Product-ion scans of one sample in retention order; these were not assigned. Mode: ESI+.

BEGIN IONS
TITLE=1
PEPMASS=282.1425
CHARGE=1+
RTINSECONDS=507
282.1436 100
169.0591 21
114.9621 16
171.0248 7
277.0090 5
151.0487 5
258.9990 4
152.0325 4
104.9933 4
227.0878 2
180.0275 2
189.0081 1
237.0281 1
278.0105 1
116.9873 1
170.9980 1
98.9762 1
265.1163 1
END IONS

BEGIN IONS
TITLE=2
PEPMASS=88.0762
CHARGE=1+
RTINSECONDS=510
88.0766 100
70.0662 26
72.0818 23
72.0454 9
END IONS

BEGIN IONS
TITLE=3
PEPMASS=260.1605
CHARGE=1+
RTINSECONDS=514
242.1508 100
147.0770 88
243.1346 70
260.1618 48
197.1293 44
86.0974 41
132.1027 23
130.0505 16
83.0613 8
101.0718 8
129.0667 7
196.1449 7
84.0455 7
243.1547 6
113.0603 4
225.1244 4
220.0439 3
149.0245 3
END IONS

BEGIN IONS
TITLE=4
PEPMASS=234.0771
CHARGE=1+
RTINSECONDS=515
234.0779 100
144.9935 69
112.0740 17
217.1078 4
END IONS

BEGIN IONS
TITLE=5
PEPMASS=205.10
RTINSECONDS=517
188.0713 100
163.9690 68
149.0240 35
181.9796 34
142.0355 24
146.0606 20
119.9793 11
189.0746 8
116.0536 6
159.0928 5
57.0710 4
144.0812 3
160.0462 3
164.9721 2
END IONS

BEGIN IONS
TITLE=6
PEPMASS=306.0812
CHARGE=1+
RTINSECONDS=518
174.0394 100
306.0819 76
219.1752 17
173.1292 5
175.0432 3
201.1244 2
END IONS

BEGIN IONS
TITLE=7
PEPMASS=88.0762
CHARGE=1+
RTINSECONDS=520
88.0767 100
70.0662 24
72.0818 21
72.0454 8
END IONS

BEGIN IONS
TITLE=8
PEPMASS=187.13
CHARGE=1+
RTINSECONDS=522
187.1268 100
88.0224 84
104.9931 29
146.0607 16
83.0865 13
105.0488 4
142.0684 4
144.0813 3
END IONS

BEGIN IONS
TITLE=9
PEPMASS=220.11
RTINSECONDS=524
220.1064 100
133.0379 63
117.0431 44
160.0851 28
176.1166 21
146.0694 14
205.1598 12
176.0799 6
86.0974 4
203.1428 1
END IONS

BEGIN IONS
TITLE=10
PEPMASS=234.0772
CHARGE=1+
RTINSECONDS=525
234.0780 100
144.9936 69
112.0741 17
217.1077 5
163.0040 1
END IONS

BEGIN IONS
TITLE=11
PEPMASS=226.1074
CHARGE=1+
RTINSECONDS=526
60.0455 100
226.1085 48
90.0559 25
209.1294 18
107.0501 6
208.0983 4
72.0455 4
116.9934 3
190.0874 3
147.0448 3
56.0506 3
END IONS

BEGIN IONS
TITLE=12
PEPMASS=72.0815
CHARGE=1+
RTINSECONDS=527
72.0818 100
55.0554 81
57.0584 25
56.0506 5
53.0397 2
END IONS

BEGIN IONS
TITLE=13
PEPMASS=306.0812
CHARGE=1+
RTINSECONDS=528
174.0393 100
306.0820 75
219.1752 14
175.0433 3
END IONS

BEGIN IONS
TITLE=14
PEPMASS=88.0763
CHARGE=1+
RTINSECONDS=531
88.0766 100
72.0818 25
70.0662 24
72.0454 6
END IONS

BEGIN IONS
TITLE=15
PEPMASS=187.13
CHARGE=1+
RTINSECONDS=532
187.1270 100
88.0225 78
104.9931 36
83.0865 11
146.0605 9
105.0490 4
142.0692 2
END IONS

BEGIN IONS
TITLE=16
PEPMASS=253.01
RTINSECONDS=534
253.0128 100
230.0467 68
98.9852 37
171.0089 33
212.0363 17
189.0200 15
72.0817 9
197.1181 5
174.9935 4
59.0504 4
136.0759 3
69.0344 3
77.8737 2
END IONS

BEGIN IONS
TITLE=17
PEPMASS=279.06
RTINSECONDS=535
149.0240 100
256.0479 63
238.0374 30
104.9932 15
57.0711 11
215.0714 10
192.0547 5
233.0818 4
150.0271 4
205.0868 4
147.0770 3
210.0657 3
158.9969 3
274.0582 3
189.0076 3
167.0345 2
257.0505 2
END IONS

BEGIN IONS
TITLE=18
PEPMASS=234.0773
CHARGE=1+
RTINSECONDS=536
234.0783 100
144.9936 70
112.0741 15
217.1080 6
72.0819 3
216.0557 2
88.0224 2
173.0820 2
145.9968 2
END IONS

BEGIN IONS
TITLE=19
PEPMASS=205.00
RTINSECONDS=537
163.9691 100
181.9796 58
149.0239 46
142.0356 22
119.9794 16
188.0714 16
138.0556 7
57.0710 6
160.0463 4
116.0536 4
168.0662 3
118.0871 3
122.9421 2
END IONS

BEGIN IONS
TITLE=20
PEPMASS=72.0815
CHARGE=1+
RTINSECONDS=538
72.0818 100
55.0554 72
57.0584 22
56.0506 5
53.0397 2
END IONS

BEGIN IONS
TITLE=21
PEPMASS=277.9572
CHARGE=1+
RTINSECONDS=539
104.9931 100
149.0240 27
256.0475 14
157.0502 10
147.0770 6
238.0373 5
57.0710 3
104.0539 2
END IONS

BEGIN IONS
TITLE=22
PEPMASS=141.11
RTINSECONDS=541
141.1140 100
116.9866 72
98.9762 67
134.9971 65
112.0877 51
85.0770 28
119.0197 15
98.0721 14
117.9900 13
136.0003 11
56.9660 10
99.9796 9
58.0663 6
71.9529 5
71.0616 5
137.0300 4
118.9828 4
137.0015 3
END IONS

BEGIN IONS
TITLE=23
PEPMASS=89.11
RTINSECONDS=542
72.0818 100
72.0455 18
70.0662 14
73.0851 3
END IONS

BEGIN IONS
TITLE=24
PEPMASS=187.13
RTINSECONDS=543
187.1270 100
88.0225 70
104.9931 67
83.0866 12
146.0603 4
142.0689 4
105.0488 3
129.0665 2
END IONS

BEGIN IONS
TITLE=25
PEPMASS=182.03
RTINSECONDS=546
116.9866 100
98.9762 88
134.9970 82
158.0131 12
153.0075 10
140.0024 9
117.9900 5
136.0004 5
99.9794 4
56.9659 2
END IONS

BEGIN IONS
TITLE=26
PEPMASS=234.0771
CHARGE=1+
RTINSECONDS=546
234.0778 100
144.9935 68
112.0739 16
217.1076 14
88.0224 3
173.0817 3
149.0715 2
END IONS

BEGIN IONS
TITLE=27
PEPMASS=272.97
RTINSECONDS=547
272.9709 100
155.0821 11
116.9868 9
231.0308 9
134.9966 8
214.0911 7
203.0320 5
266.1609 5
127.0875 5
END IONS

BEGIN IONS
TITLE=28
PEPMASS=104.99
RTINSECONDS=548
88.0766 100
70.0661 71
60.0819 13
58.0662 9
END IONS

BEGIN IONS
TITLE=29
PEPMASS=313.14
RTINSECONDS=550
91.0551 100
289.9514 66
149.0238 54
307.9619 28
271.9402 11
272.9709 6
92.0583 6
98.9761 5
116.9860 5
205.0869 4
290.9548 4
145.0500 3
150.0272 3
END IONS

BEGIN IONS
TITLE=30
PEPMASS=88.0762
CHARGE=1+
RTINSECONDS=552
88.0766 100
72.0818 38
70.0661 25
72.0454 7
END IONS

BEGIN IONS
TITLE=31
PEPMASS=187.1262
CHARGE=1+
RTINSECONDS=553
187.1269 100
88.0224 85
104.9931 62
83.0865 11
142.0689 5
105.0488 5
END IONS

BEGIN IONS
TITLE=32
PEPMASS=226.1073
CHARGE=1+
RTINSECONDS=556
60.0455 100
226.1088 34
90.0559 11
107.0501 5
160.9872 4
114.9621 4
190.0871 4
208.0985 4
162.0060 2
END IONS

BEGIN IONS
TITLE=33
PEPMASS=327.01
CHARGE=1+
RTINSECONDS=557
98.9850 100
174.9928 53
251.0008 19
322.9379 4
327.0081 3
304.9261 3
END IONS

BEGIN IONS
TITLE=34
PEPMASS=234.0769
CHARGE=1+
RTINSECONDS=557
234.0779 100
144.9935 71
112.0741 15
217.1080 8
179.1076 2
END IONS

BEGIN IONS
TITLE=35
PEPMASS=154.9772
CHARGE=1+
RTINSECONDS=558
149.9725 100
131.9619 62
95.0612 10
137.0715 8
154.9778 8
69.9620 6
END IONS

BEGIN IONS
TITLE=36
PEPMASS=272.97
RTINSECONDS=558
272.9708 100
214.0907 6
98.9761 5
116.9871 5
145.1529 4
END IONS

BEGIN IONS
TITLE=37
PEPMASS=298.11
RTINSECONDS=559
136.0623 100
274.9759 71
187.0018 45
292.9865 34
256.9653 20
130.9387 9
243.0642 9
239.0867 5
167.0549 5
275.9795 4
293.9885 3
153.0140 3
END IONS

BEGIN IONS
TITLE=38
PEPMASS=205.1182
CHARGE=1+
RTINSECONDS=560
72.0818 100
163.9690 49
149.0239 39
181.9795 28
142.0355 25
119.9791 10
205.1188 8
116.0535 6
160.0458 4
57.0710 4
106.0505 4
188.0713 4
188.0923 3
55.0553 3
73.0850 2
164.9725 2
END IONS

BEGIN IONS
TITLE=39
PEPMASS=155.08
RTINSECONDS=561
149.9725 100
131.9619 66
137.0714 26
95.0612 15
155.0820 15
69.9620 6
113.9513 2
150.9755 2
110.9882 2
END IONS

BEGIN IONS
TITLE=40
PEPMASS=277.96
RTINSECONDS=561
104.9930 100
149.0239 35
157.0501 15
57.0710 5
261.0910 4
260.1074 3
205.0870 3
203.0911 3
END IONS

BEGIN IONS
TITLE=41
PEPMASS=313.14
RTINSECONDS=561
91.0551 100
149.0239 52
289.9514 36
307.9618 17
272.9707 8
145.0502 8
271.9403 7
205.0862 5
85.0292 4
92.0585 4
290.9549 4
98.9763 3
116.9865 3
127.0399 2
END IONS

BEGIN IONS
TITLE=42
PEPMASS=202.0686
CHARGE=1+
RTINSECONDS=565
202.0694 100
143.0321 76
177.9812 33
159.9709 13
179.9788 12
178.9836 9
118.9680 7
58.0662 6
133.9914 6
102.0923 3
74.0246 3
167.1078 3
160.9724 2
114.0557 2
185.1657 2
154.9653 2
129.0554 2
111.0445 2
END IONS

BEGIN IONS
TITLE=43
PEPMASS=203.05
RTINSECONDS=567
203.0535 100
143.0321 49
179.9786 12
101.0178 12
144.0356 5
161.9685 3
121.9670 2
102.0923 2
120.9656 2
74.0248 2
138.9902 2
157.0503 2
178.9833 1
END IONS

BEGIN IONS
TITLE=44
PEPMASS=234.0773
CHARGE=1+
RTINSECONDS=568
234.0780 100
144.9935 75
112.0740 19
217.1079 9
173.0818 2
88.0225 2
145.9963 2
END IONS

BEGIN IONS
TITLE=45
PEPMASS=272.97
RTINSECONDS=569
272.9703 100
204.0187 5
214.0897 5
111.1320 4
121.0607 4
79.8771 4
END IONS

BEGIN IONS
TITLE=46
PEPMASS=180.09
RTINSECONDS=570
116.9866 100
98.9762 90
134.9971 71
158.0132 15
140.0024 10
153.0078 8
85.0293 4
162.0764 2
97.0293 2
180.0874 2
END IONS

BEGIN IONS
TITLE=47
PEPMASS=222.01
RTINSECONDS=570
158.0131 100
98.9762 77
116.9867 73
134.9971 57
140.0024 55
180.9793 27
198.9898 24
176.0237 12
149.0240 8
177.0555 6
153.0076 5
175.0881 2
181.0289 2
END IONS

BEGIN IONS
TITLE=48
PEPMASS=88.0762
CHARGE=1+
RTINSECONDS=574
88.0766 100
72.0818 34
70.0662 26
72.0454 7
71.0695 1
END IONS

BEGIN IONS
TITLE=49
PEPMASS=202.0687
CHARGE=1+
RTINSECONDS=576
202.0694 100
143.0320 85
177.9812 31
118.9681 8
159.9706 8
179.9795 7
133.9912 6
178.9828 3
129.0552 3
114.0559 3
72.0818 2
160.9743 2
111.0444 2
185.1650 2
157.0504 2
120.9662 2
130.0510 2
END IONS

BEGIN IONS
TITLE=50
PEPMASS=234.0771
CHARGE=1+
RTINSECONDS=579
234.0782 100
144.9936 73
112.0741 19
217.1080 14
88.0226 4
173.0817 4
163.0041 2
END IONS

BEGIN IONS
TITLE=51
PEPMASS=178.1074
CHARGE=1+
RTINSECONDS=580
178.1082 100
132.1026 69
88.0226 13
114.0920 9
149.0241 8
88.0767 4
118.0871 4
74.0611 4
150.0275 3
END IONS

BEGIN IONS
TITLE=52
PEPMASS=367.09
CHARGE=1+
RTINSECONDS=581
59.0615 100
309.0422 11
60.0568 11
END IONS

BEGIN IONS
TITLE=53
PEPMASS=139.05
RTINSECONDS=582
116.9866 100
98.9762 84
134.9971 83
139.0507 36
121.0403 18
56.9659 8
71.9528 3
95.0611 3
74.0974 2
END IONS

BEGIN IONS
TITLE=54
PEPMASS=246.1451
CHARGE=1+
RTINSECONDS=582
147.0770 100
246.1459 38
72.0818 35
130.0506 17
104.9931 15
229.1193 10
229.1444 8
129.0554 7
211.1337 5
148.0809 4
228.1347 4
83.0866 3
END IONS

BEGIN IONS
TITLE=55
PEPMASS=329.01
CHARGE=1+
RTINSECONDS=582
98.9851 100
174.9929 35
176.9899 22
252.9982 15
187.1084 11
251.0009 8
228.0871 3
329.0067 3
END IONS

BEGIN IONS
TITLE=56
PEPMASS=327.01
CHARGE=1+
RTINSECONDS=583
98.9850 100
174.9929 56
251.0011 20
59.0614 3
327.0081 3
END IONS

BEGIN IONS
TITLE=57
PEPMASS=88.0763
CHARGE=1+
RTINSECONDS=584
88.0766 100
72.0818 35
70.0662 23
72.0454 8
END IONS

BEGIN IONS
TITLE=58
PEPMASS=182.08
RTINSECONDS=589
136.0763 100
116.9866 84
98.9762 71
134.9971 70
165.0553 69
123.0447 23
147.0447 16
182.0819 13
158.0129 11
119.0499 11
140.0026 8
153.0076 6
137.0795 6
117.9898 6
136.0008 5
166.0589 5
99.9796 4
END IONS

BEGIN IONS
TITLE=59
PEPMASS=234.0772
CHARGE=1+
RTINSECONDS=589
234.0779 100
144.9935 68
112.0740 17
217.1080 5
86.0609 2
198.0769 2
145.9966 2
87.0447 1
END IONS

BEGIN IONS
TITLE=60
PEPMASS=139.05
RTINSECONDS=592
116.9866 100
98.9762 85
134.9971 82
139.0508 36
121.0403 18
56.9659 8
74.0974 4
71.9529 4
95.0613 3
END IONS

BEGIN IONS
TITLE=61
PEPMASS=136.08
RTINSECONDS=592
136.0763 100
91.0552 79
119.0499 67
120.0532 5
92.0583 5
118.0658 3
72.0818 2
END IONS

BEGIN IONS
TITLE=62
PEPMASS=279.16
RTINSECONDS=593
149.0240 100
158.9971 23
177.0077 18
219.0186 12
57.0710 11
205.0868 4
150.0270 4
238.0394 3
104.9931 3
256.0499 3
237.0289 3
167.0345 3
98.9765 3
END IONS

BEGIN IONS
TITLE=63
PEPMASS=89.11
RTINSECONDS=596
72.0818 100
72.0454 13
70.0662 11
73.0852 3
END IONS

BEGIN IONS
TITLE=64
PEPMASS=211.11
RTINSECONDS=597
166.0844 100
152.0476 16
90.0922 10
194.0435 9
150.0896 5
154.0447 4
149.0601 4
END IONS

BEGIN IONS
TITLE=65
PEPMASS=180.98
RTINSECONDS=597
136.0762 100
165.0552 75
116.9865 47
98.9761 40
134.9970 38
123.0446 21
147.0445 16
119.0497 10
158.0130 7
140.0023 5
153.0076 5
END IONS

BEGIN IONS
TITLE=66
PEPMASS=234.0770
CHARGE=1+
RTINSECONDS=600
234.0778 100
144.9935 70
112.0740 16
217.1075 7
86.0609 3
198.0765 2
173.0815 2
145.9973 1
END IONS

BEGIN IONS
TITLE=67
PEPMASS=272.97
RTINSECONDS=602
272.9706 100
93.0554 14
163.0607 9
185.0926 5
212.8806 5
145.0496 5
213.1003 4
END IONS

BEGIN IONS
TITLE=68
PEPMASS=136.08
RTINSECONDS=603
136.0762 100
91.0551 76
119.0497 66
120.0535 4
109.0655 3
94.1184 2
107.0499 2
118.0659 2
59.0502 2
END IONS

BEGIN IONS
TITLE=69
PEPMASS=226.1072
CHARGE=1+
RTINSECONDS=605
60.0455 100
226.1084 38
90.0560 14
147.0452 5
107.0499 5
114.9619 5
208.0967 3
104.9932 2
END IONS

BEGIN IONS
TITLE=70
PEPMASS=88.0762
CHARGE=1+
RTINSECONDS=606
88.0767 100
72.0818 38
70.0662 26
72.0455 7
71.0695 1
END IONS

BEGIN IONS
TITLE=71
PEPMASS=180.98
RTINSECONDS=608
116.9866 100
134.9970 86
98.9762 83
136.0762 22
165.0553 16
158.0130 16
153.0076 11
140.0024 9
123.0449 5
147.0445 3
119.0498 2
END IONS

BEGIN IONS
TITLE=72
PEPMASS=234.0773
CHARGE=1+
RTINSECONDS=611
234.0780 100
144.9935 75
112.0740 18
217.1081 7
163.0043 2
88.0223 2
173.0816 2
END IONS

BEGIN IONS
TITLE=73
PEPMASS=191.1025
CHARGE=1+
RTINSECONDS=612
74.0610 100
191.1033 17
173.0928 10
130.0869 7
90.0557 6
84.0454 5
56.0507 5
145.0979 4
127.0955 4
149.0241 4
58.0662 4
END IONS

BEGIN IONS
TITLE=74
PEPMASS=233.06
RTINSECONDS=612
233.0639 100
144.9935 36
133.0613 13
72.0818 12
112.0740 8
215.1035 3
217.1079 3
END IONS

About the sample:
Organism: Avena barbata
MS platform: Q Exactive
Preparation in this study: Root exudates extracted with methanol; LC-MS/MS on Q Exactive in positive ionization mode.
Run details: extract: methanol; setting: hydroponic culture; material: root exudate; method: positive mode, MS/MS, Q Exactive; time: 6 weeks
Title: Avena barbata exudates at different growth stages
